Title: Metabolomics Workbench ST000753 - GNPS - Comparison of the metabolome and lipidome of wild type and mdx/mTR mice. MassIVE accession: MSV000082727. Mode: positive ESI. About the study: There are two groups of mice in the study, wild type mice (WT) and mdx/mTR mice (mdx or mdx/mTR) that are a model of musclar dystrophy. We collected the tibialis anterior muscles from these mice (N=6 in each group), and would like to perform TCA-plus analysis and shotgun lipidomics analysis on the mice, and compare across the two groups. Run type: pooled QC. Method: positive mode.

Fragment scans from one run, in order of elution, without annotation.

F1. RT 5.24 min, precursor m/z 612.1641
data = [
    (612.1654,79.7),
    (595.1396,33.4),
    (373.0811,8.6),
    (371.1028,6.0),
    (355.0709,86.8),
    (299.0613,10.6),
    (297.0829,66.7),
    (281.0515,100.0),
    (280.1619,1.1),
    (266.9991,6.9),
    (265.0178,2.1),
    (248.9893,1.1),
    (223.0632,27.6),
    (207.0319,14.2)
]

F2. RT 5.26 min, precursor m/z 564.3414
data = [
    (564.3477,100.0),
    (547.4108,3.4),
    (547.3789,0.8),
    (547.3301,2.7),
    (532.4904,1.5),
    (529.3845,1.5),
    (514.4556,1.5),
    (413.3293,2.0),
    (397.3899,1.7),
    (346.1782,28.2),
    (260.1969,0.8),
    (260.1644,11.6),
    (244.1355,0.8),
    (219.1747,33.3),
    (217.1614,4.1),
    (203.1468,1.7),
    (132.1413,1.3)
]

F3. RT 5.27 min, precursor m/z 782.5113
data = [
    (764.5197,5.9),
    (739.4426,38.0),
    (739.4083,5.8),
    (724.5325,8.6),
    (723.4915,11.2),
    (700.5136,11.9),
    (700.4842,36.6),
    (659.4863,8.8),
    (641.5079,7.6),
    (641.4494,59.2),
    (619.4797,19.7),
    (599.5075,7.8),
    (599.4818,8.4),
    (564.3422,100.0),
    (414.2686,5.2),
    (346.1764,45.7),
    (303.1781,11.4),
    (260.1619,39.0),
    (219.1731,64.4),
    (217.1575,28.5),
    (184.0729,85.2),
    (132.1392,8.9)
]

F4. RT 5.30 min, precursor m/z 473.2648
data = [
    (473.2626,100.0),
    (456.4203,8.3),
    (417.1584,3.5),
    (413.2681,12.6),
    (301.1482,9.0),
    (195.0582,1.2),
    (123.0818,1.9),
    (88.1152,2.6),
    (59.0637,11.4)
]

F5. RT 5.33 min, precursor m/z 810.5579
data = [
    (793.5187,1.1),
    (752.5245,1.8),
    (669.4881,100.0),
    (625.5153,30.2),
    (624.5117,5.2),
    (623.5021,1.7),
    (385.2734,5.9),
    (184.0748,1.7)
]

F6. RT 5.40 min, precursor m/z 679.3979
data = [
    (677.2223,3.3),
    (662.4679,5.3),
    (621.3557,9.7),
    (450.3369,2.7),
    (292.2307,2.6),
    (185.0761,18.5),
    (184.0728,100.0),
    (59.0621,16.9)
]

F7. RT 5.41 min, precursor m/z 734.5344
data = [
    (717.5737,4.7),
    (717.5063,100.0),
    (699.4843,24.9),
    (699.4214,9.3),
    (674.2095,13.6),
    (621.4239,4.4),
    (616.1946,19.4),
    (616.1672,28.7),
    (593.4679,10.3),
    (593.4493,10.7),
    (455.4010,3.7),
    (441.2924,3.7),
    (387.2475,4.3),
    (289.2165,3.7),
    (263.1301,4.2),
    (237.1084,10.4),
    (211.0975,6.4),
    (197.0794,69.0),
    (184.0739,48.7),
    (161.1361,4.4),
    (119.0846,3.8),
    (107.0884,4.5)
]

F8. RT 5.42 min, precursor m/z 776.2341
data = [
    (776.2329,100.0),
    (741.1972,23.2),
    (725.1633,1.1),
    (717.4539,3.0),
    (593.4585,2.3),
    (519.1369,8.0),
    (503.1078,19.9),
    (445.1194,29.3),
    (429.0892,27.5),
    (415.0358,3.5),
    (389.1125,3.8),
    (371.1019,52.3),
    (355.0703,46.9),
    (341.0176,17.4),
    (326.9644,0.9),
    (297.0815,8.4),
    (281.0517,20.4),
    (266.9995,6.8),
    (223.0635,7.8),
    (221.0850,1.7),
    (207.0324,2.1),
    (147.0663,1.2)
]

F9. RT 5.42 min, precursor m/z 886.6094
data = [
    (828.5548,100.0),
    (801.5234,2.0),
    (701.5465,18.8),
    (700.5362,1.4),
    (699.5397,1.1),
    (184.0723,8.2)
]

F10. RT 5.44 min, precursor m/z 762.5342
data = [
    (704.5234,100.0),
    (621.4838,6.8),
    (184.0726,15.8)
]

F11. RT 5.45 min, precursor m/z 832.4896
data = [
    (832.4899,100.0),
    (829.8764,1.6),
    (789.4469,9.4),
    (774.5610,1.3),
    (709.4731,0.8),
    (691.4687,16.2),
    (687.4891,1.0),
    (649.5224,6.2),
    (647.5000,16.6),
    (186.0755,1.1),
    (185.0753,1.7),
    (184.0724,11.1),
    (164.0074,0.9)
]

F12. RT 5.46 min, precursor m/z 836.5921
data = [
    (836.5835,26.2),
    (778.5394,100.0),
    (651.5345,12.7),
    (184.0725,10.7)
]
